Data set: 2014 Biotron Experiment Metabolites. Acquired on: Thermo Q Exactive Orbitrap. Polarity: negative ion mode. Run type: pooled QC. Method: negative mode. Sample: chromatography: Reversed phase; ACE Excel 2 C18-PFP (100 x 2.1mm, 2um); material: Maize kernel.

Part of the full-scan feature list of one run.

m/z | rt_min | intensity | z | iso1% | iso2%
104.001 | 17.09 | 4.3e5 | - | - | -
178.028 | 17.09 | 2.5e5 | - | - | -
118.037 | 17.09 | 2.1e5 | - | - | -
79.029 | 17.09 | 1.3e6 | 1 | 4 | -
133.945 | 17.09 | 5.9e5 | - | - | -
166.041 | 17.09 | 5.2e5 | - | - | -
109.942 | 17.09 | 4.2e5 | - | - | -
115.013 | 17.09 | 3.8e5 | - | - | -
104.021 | 17.09 | 3.0e5 | - | - | -
166.028 | 17.09 | 2.6e5 | - | - | -
166.955 | 17.09 | 2.3e5 | - | - | -
107.941 | 17.09 | 2.1e5 | - | - | -
124.944 | 17.10 | 4.9e5 | - | - | -
152.025 | 17.10 | 3.9e5 | - | - | -
139.030 | 17.10 | 3.6e5 | - | - | -
164.025 | 17.10 | 3.3e5 | - | - | -
123.937 | 17.10 | 2.1e5 | - | - | -
167.049 | 17.10 | 2.0e5 | - | - | -
78.022 | 17.10 | 6.9e5 | - | - | -
130.017 | 17.10 | 2.9e5 | - | - | -
112.007 | 17.11 | 3.4e5 | - | - | -
87.019 | 17.11 | 2.6e5 | - | - | -
116.033 | 17.11 | 2.1e5 | - | - | -
126.022 | 17.12 | 3.4e5 | - | - | -
119.942 | 17.13 | 2.9e5 | - | - | -
88.006 | 17.15 | 1.6e6 | - | - | -
112.007 | 17.15 | 3.3e5 | - | - | -
112.007 | 17.19 | 3.2e5 | - | - | -
131.025 | 17.19 | 2.1e5 | - | - | -
88.006 | 17.19 | 1.6e6 | - | - | -
90.009 | 17.20 | 8.3e6 | - | - | -
88.006 | 17.21 | 1.5e6 | - | - | -
135.042 | 17.21 | 2.6e5 | - | - | -
160.026 | 17.21 | 2.0e5 | - | - | -
108.031 | 17.21 | 1.9e5 | - | - | -
136.026 | 17.21 | 1.9e5 | - | - | -
90.009 | 17.23 | 6.3e6 | - | - | -
90.009 | 17.27 | 6.0e6 | - | - | -
114.010 | 17.49 | 1.7e6 | - | - | -
